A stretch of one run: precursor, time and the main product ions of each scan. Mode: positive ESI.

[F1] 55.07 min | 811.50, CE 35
STRONG, > 20 % | 519.39,520.37,533.46
WEAK, ≤ 20 % | 315.22,534.46

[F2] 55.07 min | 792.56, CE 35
STRONG, > 20 % | 335.42,460.69,463.18,535.56,536.52,613.48,617.57,651.47,692.48,704.48,732.39,749.31,757.69,774.72

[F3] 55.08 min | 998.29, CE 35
STRONG, > 20 % | 341.11,355.23,429.01,961.85,962.58,979.77
WEAK, ≤ 20 % | 325.14,370.98,502.93,525.72,685.49,933.67,951.76,980.83

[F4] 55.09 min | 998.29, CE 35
STRONG, > 20 % | 430.10,770.24,961.74,962.75,963.72,981.92
WEAK, ≤ 20 % | 342.21,355.88,429.04,689.01,701.90,715.60,815.62,954.69

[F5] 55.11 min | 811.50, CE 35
STRONG, > 20 % | 519.44,533.33
WEAK, ≤ 20 % | 315.26,520.58,534.36

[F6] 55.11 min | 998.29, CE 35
STRONG, > 20 % | 281.15,341.12,355.14,371.01,429.22,445.16,502.97,719.48,912.82,927.35,961.76,962.52,979.84
WEAK, ≤ 20 % | 967.82

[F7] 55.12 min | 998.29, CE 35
STRONG, > 20 % | 429.20,502.96,725.87,962.03,962.86,963.63
WEAK, ≤ 20 % | 354.98,445.15,743.73,939.57,940.51,967.75,980.75,981.60

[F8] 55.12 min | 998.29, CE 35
STRONG, > 20 % | 429.09,429.97,729.49,914.42,939.72,963.56,964.70,981.93
WEAK, ≤ 20 % | 327.02,721.73,811.06,811.79,883.49,953.67

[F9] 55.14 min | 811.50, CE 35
STRONG, > 20 % | 519.43,533.34
WEAK, ≤ 20 % | 315.26,520.45,534.53

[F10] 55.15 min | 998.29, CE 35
STRONG, > 20 % | 281.21,341.19,355.16,429.04,503.03,685.75,701.10,835.74,938.11,960.16,961.63,962.60,979.55,980.88

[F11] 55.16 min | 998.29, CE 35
STRONG, > 20 % | 502.82,503.71,962.76,963.67,980.73
WEAK, ≤ 20 % | 371.08,428.92,430.17,791.62,840.24,912.01,913.40,953.74,981.70

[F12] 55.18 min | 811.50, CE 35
STRONG, > 20 % | 519.40,533.39
WEAK, ≤ 20 % | 315.29,520.42,534.42,649.57

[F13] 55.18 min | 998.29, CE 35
STRONG, > 20 % | 281.10,355.27,371.08,429.02,502.85,829.61,895.77,923.41,939.69,952.76,962.29,962.96,980.30
WEAK, ≤ 20 % | 965.57

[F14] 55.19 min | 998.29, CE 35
STRONG, > 20 % | 503.03,962.41,963.75,980.82
WEAK, ≤ 20 % | 429.03,504.33,720.54,743.84,827.72,837.44,913.77,941.92,980.15,981.59

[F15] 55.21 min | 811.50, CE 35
STRONG, > 20 % | 519.35,533.38
WEAK, ≤ 20 % | 315.29,520.38,534.36,649.59

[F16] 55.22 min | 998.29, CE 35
STRONG, > 20 % | 341.19,355.20,371.15,428.96,503.18,769.61,840.37,937.86,962.38,979.64,980.95
WEAK, ≤ 20 % | 657.59,685.71,869.89

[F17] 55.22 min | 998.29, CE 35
STRONG, > 20 % | 429.08,502.92,743.71,940.72,962.58,963.60,981.65
WEAK, ≤ 20 % | 687.69,715.55,720.35,937.22,939.67,961.60,980.54

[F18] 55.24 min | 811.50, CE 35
STRONG, > 20 % | 519.34,533.41
WEAK, ≤ 20 % | 315.36,520.30,534.52,649.65

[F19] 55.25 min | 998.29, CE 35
STRONG, > 20 % | 355.29,429.26,444.89,502.98,575.50,687.51,714.21,898.13,937.69,939.77,961.97,962.74,980.10,980.94

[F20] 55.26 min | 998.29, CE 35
STRONG, > 20 % | 429.11,502.81,871.55,925.21,939.01,962.82,963.52,980.76,981.52
WEAK, ≤ 20 % | 355.08,686.37,715.77,719.64,911.39

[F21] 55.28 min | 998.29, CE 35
STRONG, > 20 % | 325.14,341.08,429.10,503.03,685.52,937.99,951.71,961.98,962.94,966.48,979.84,980.75
WEAK, ≤ 20 % | 355.12,693.40

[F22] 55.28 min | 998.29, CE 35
STRONG, > 20 % | 429.14,796.45,941.67,962.35,963.67,967.22,981.99
WEAK, ≤ 20 % | 355.26,405.42,445.18,502.65,886.98,938.87,980.69

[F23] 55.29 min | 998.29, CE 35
STRONG, > 20 % | 371.13,502.88,681.77,715.17,743.64,797.98,937.94,939.69,940.55,963.71,964.62,981.79,982.74
WEAK, ≤ 20 % | 557.67

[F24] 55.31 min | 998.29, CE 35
STRONG, > 20 % | 355.07,429.11,703.78,797.79,939.72,962.63,965.38,979.69,980.84
WEAK, ≤ 20 % | 371.14,683.82,695.48,711.76,951.87

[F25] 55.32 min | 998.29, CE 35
STRONG, > 20 % | 341.05,355.18,671.80,826.61,869.45,913.52,938.80,953.89,956.62,962.46,963.64,966.36,980.59,981.76

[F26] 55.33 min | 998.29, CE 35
STRONG, > 20 % | 429.10,430.18,503.26,939.45,963.42,964.55,981.75
WEAK, ≤ 20 % | 607.67,615.70,659.70,720.58,747.11,940.20,953.71

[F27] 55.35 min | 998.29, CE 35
STRONG, > 20 % | 429.03,502.95,685.68,715.37,731.88,839.97,910.92,937.81,938.98,951.65,962.02,962.64,979.84,980.78

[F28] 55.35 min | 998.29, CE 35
STRONG, > 20 % | 429.08,962.66,963.68,980.63
WEAK, ≤ 20 % | 526.35,615.22,702.74,750.64,822.34,828.78,865.56,938.70,939.84,981.79

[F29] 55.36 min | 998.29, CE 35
STRONG, > 20 % | 281.16,503.44,504.64,505.74,569.78,721.49,825.94,914.72,939.86,947.53,955.94,964.03,964.72,981.86

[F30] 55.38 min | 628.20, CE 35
STRONG, > 20 % | 223.15,355.20,371.03,444.93,609.80
WEAK, ≤ 20 % | 207.12,267.04,281.14,315.23,428.97,581.60,592.24,592.86,610.68

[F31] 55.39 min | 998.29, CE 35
STRONG, > 20 % | 325.05,340.73,503.27,667.46,910.00,937.77,952.59,954.63,962.58,979.74,997.94
WEAK, ≤ 20 % | 355.08,576.49,825.73

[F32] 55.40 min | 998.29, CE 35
STRONG, > 20 % | 281.14,355.13,429.16,503.13,715.51,913.97,962.55,963.68,980.91,981.78
WEAK, ≤ 20 % | 371.07,519.29,837.36,954.58

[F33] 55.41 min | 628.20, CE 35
STRONG, > 20 % | 223.08,355.13,371.15,444.85,592.84,610.44
WEAK, ≤ 20 % | 191.09,207.15,267.06,315.30,373.85,429.12,581.25,609.53

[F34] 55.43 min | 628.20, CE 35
STRONG, > 20 % | 223.06,371.12,372.09,445.88,585.44,593.75,610.55,611.45
WEAK, ≤ 20 % | 191.12,337.29,355.17,425.36,499.36,571.67

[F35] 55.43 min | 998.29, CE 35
STRONG, > 20 % | 341.16,940.27,953.23,962.49,963.18,963.88,980.65,981.70
WEAK, ≤ 20 % | 429.19,502.89,504.04,651.44,938.22,938.92

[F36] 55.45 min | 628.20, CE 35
STRONG, > 20 % | 223.06,355.13,371.06,445.14,592.80,609.67
WEAK, ≤ 20 % | 207.04,267.06,296.99,315.38,341.16,429.26,529.56,610.58

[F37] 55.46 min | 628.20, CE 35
STRONG, > 20 % | 223.09,355.02,356.19,371.06,372.03,441.19,445.09,446.12,541.44,571.40,593.56,597.31,610.66,611.41

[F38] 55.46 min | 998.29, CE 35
STRONG, > 20 % | 469.46,535.53,641.67,769.29,825.56,913.74,914.62,922.67,924.58,939.30,952.29,953.91,962.67,963.58

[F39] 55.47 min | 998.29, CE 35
STRONG, > 20 % | 371.01,502.92,685.42,742.45,937.95,939.47,940.49,951.84,952.99,961.97,962.78,979.61,998.07
WEAK, ≤ 20 % | 924.53

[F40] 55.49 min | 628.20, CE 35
STRONG, > 20 % | 223.12,355.13,370.99,445.16,592.80,609.61
WEAK, ≤ 20 % | 207.11,267.20,315.39,399.43,429.22,529.66,591.49,610.61

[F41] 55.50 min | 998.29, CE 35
STRONG, > 20 % | 429.30,503.30,525.57,685.52,839.45,909.72,939.70,951.59,953.72,962.61,965.60,979.91,981.15
WEAK, ≤ 20 % | 741.77

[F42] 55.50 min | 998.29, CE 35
STRONG, > 20 % | 503.43,613.36,619.47,663.56,715.69,730.49,755.67,925.05,941.91,963.24,963.90,965.53,980.73,981.68

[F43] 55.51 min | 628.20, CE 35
STRONG, > 20 % | 301.39,355.23,371.04,372.13,381.45,385.14,443.35,445.96,583.33,585.56,593.37,593.99,610.80,611.54

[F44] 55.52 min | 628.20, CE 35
STRONG, > 20 % | 223.08,355.10,370.97,445.06,592.79
WEAK, ≤ 20 % | 191.11,207.07,224.92,267.23,388.72,429.12,591.98,609.32,610.36

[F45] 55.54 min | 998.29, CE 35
STRONG, > 20 % | 355.34,502.94,564.89,701.50,715.11,739.65,758.61,879.85,937.18,951.65,953.94,962.61,979.85,980.77

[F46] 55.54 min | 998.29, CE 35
STRONG, > 20 % | 428.88,641.92,716.64,741.58,809.03,868.62,913.79,938.81,947.64,963.36,980.33,981.30,982.00,998.38

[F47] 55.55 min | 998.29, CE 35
STRONG, > 20 % | 428.94,647.55,828.65,939.91,940.67,956.14,963.88,964.53,967.38,970.01,981.39
WEAK, ≤ 20 % | 431.25,705.59,902.55

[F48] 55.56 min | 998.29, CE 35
STRONG, > 20 % | 281.19,325.07,341.06,355.14,371.10,428.99,444.92,502.95,962.55
WEAK, ≤ 20 % | 415.27,519.02,961.40,963.80,978.92

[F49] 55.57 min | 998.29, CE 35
STRONG, > 20 % | 898.68,953.85,963.47,981.16
WEAK, ≤ 20 % | 430.10,701.61,790.78,825.59,839.94,895.09,937.59,939.56,941.63,998.42

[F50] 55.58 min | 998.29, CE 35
STRONG, > 20 % | 739.64,825.75,889.77,898.98,911.59,914.22,937.59,939.74,941.69,942.89,953.86,964.99,981.26,982.59

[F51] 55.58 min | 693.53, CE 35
STRONG, > 20 % | 353.29,363.38,409.41,437.31,493.40,563.23,575.35,589.51,595.56,608.58,629.57,647.52,674.57,675.49

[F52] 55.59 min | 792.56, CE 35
STRONG, > 20 % | 497.52,498.43,535.38,536.40,595.39,613.14,613.80,651.64,729.70,732.72,747.45,773.84,774.63,775.67

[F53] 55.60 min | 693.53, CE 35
STRONG, > 20 % | 363.35,413.33,519.36,576.60,577.45,631.61,647.73,649.26,673.46,674.21,674.81,675.48,676.43,677.60

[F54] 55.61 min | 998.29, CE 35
STRONG, > 20 % | 429.05,449.42,503.16,565.35,669.75,685.61,699.55,715.31,733.69,913.16,922.45,962.19,979.62,980.79

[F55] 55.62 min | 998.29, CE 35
STRONG, > 20 % | 448.31,637.21,668.63,688.31,693.42,882.67,899.33,911.81,937.81,940.73,952.92,954.88,963.49,981.01

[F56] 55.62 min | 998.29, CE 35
STRONG, > 20 % | 895.77,914.70,939.70,953.74,963.30,964.63,981.74
WEAK, ≤ 20 % | 571.34,705.67,721.46,785.44,886.00,912.00,982.76

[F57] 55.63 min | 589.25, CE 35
STRONG, > 20 % | 529.27,530.38
WEAK, ≤ 20 % | 483.34,485.38,486.42,501.33,513.35,531.41,571.59

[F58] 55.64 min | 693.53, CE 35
STRONG, > 20 % | 363.46,519.23,576.66,577.62,630.88,631.52,649.64,657.67,673.53,674.39,675.43,676.51
WEAK, ≤ 20 % | 563.56,647.61

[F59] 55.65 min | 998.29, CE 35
STRONG, > 20 % | 502.97,669.57,681.41,715.55,716.58,724.99,798.80,815.65,911.93,939.77,962.24,963.00,979.53,980.89

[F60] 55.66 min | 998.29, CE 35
STRONG, > 20 % | 671.40,955.81,963.40,981.82
WEAK, ≤ 20 % | 642.73,689.45,743.50,910.18,913.25,938.93,940.61,941.94,953.60,980.58

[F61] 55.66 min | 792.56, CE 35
STRONG, > 20 % | 337.56,498.31,535.54,536.45,613.63,633.68,651.54,663.39,707.54,711.46,718.64,729.49,749.11,775.51

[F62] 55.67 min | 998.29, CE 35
STRONG, > 20 % | 602.77,703.76,804.66,828.86,897.19,899.64,914.32,939.59,941.73,955.33,963.69,964.75,967.65,981.86

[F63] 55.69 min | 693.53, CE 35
STRONG, > 20 % | 519.27,576.34,577.48,578.56,629.24,631.41,647.77,649.41,655.40,663.38,673.65,674.77,675.62,677.55

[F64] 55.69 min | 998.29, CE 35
STRONG, > 20 % | 635.40,685.54,687.43,713.37,715.40,781.70,924.15,937.89,939.81,953.62,962.10,965.54,979.71,980.80

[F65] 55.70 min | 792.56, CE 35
STRONG, > 20 % | 498.71,519.62,535.35,536.61,564.56,613.46,651.21,706.25,729.03,746.25,749.56,774.58
WEAK, ≤ 20 % | 718.13,732.65

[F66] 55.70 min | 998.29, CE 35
STRONG, > 20 % | 356.22,503.87,582.36,700.19,728.61,735.33,770.59,845.57,896.87,938.80,939.97,941.80,963.20,980.71

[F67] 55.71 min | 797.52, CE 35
STRONG, > 20 % | 519.37

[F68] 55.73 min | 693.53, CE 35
STRONG, > 20 % | 363.42,576.53,577.54,593.32,595.36,631.49,646.83,649.48,673.54,674.48,675.45,676.57
WEAK, ≤ 20 % | 648.53,657.07

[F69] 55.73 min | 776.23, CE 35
STRONG, > 20 % | 281.11,333.51,371.01,429.11,445.12,502.71,519.29,613.64,659.78,663.56,739.87,740.70,757.38,758.52

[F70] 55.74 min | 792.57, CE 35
STRONG, > 20 % | 498.32,535.38,536.45,613.54,651.58,729.24,732.74,734.35,747.04,749.53,757.01,773.82,774.87,775.67

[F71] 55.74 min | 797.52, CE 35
STRONG, > 20 % | 519.41

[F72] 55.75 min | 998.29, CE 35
STRONG, > 20 % | 559.48,601.66,681.88,719.57,811.62,962.53,979.76
WEAK, ≤ 20 % | 327.04,503.19,535.42,837.91,897.83,923.96,939.39

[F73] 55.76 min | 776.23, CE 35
STRONG, > 20 % | 281.15,355.11,371.05,429.04,444.99,502.93,518.88,739.89,740.66
WEAK, ≤ 20 % | 267.19,297.16,298.68,341.10,613.54

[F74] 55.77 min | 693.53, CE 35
STRONG, > 20 % | 363.27,381.47,507.32,595.57,633.60,647.58,674.65,675.65,676.52
WEAK, ≤ 20 % | 409.43,573.44,591.58,629.57,634.58

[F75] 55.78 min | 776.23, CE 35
STRONG, > 20 % | 371.02,372.19,429.02,502.70,504.02,517.58,589.74,614.64,645.57,713.46,730.81,741.64,758.74,759.74

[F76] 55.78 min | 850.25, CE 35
STRONG, > 20 % | 267.12,281.30,355.09,370.98,429.22,444.90,677.58,781.43,789.44,803.40,814.21,815.03,828.48,831.70

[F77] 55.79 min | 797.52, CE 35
STRONG, > 20 % | 519.37

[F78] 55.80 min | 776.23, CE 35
STRONG, > 20 % | 281.16,355.24,371.02,429.07,445.03,502.92,518.93,740.66
WEAK, ≤ 20 % | 267.07,297.06,298.80,341.21,613.57,739.98

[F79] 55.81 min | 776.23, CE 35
STRONG, > 20 % | 281.19,282.19,503.05,504.11,614.69,713.50,740.74,741.72,758.83,759.79
WEAK, ≤ 20 % | 430.11,602.44,716.81,717.72

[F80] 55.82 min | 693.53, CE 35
STRONG, > 20 % | 363.42,595.57,604.93,605.77,633.48,646.93,647.68,674.96,675.63
WEAK, ≤ 20 % | 359.71,519.56,563.47,629.60,632.71

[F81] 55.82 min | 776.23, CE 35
STRONG, > 20 % | 281.13,283.10,504.20,521.06,614.47,615.57,647.58,714.36,742.15,742.77,759.58
WEAK, ≤ 20 % | 298.78,717.83,760.52

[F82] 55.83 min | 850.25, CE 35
STRONG, > 20 % | 281.26,341.20,355.21,444.84,764.49,781.50,789.49,813.74,814.72,831.57,832.60
WEAK, ≤ 20 % | 370.95,429.28,576.53

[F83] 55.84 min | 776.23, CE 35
STRONG, > 20 % | 281.18,355.07,371.02,429.08,445.00,502.91,518.86,739.96,740.68
WEAK, ≤ 20 % | 267.17,297.13,341.15,388.87,613.61

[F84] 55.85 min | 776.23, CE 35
STRONG, > 20 % | 281.24,341.27,355.38,371.99,429.11,430.01,503.21,613.78,614.66,703.26,713.41,741.21,741.94,758.30

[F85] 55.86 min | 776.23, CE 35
STRONG, > 20 % | 281.21,282.43,283.15,504.59,505.20,615.58,663.72,703.72,717.54,719.38,741.91,742.64,759.54,760.79

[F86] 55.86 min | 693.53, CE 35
STRONG, > 20 % | 363.32,465.29,491.39,535.35,595.54,605.25,630.40,633.56,647.53,674.63,675.63,676.37
WEAK, ≤ 20 % | 573.01,577.64

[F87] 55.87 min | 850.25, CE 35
STRONG, > 20 % | 281.16,355.02,429.13,814.67,831.73
WEAK, ≤ 20 % | 267.12,371.08,502.93,593.09,764.49,775.60,781.47,803.66,815.41

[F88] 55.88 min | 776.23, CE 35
STRONG, > 20 % | 281.25,355.10,371.13,429.03,444.97,502.96,519.01,740.67
WEAK, ≤ 20 % | 267.10,297.11,298.74,341.17,388.70,739.82

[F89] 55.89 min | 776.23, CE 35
STRONG, > 20 % | 281.21,430.11,446.11,503.84,614.55,716.68,741.03,741.72,758.59,759.39
WEAK, ≤ 20 % | 356.27,429.02,445.10,502.63

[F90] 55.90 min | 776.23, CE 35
STRONG, > 20 % | 281.16,503.96,504.89,521.16,615.69,742.66,759.60
WEAK, ≤ 20 % | 355.11,371.28,431.17,502.83,689.59,718.58,741.87

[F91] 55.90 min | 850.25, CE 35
STRONG, > 20 % | 281.27,355.19,371.16,445.07,763.68,813.76,814.75,831.70
WEAK, ≤ 20 % | 429.27,503.14,518.97,593.32,717.52,832.65

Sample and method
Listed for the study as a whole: Medicago truncatula, blank sample
Instrument: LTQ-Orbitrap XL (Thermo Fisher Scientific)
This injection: tissue: shoot; organism: Medicago truncatula; treatment: Unlabeled; cultivar: Jemalong A17
Dataset: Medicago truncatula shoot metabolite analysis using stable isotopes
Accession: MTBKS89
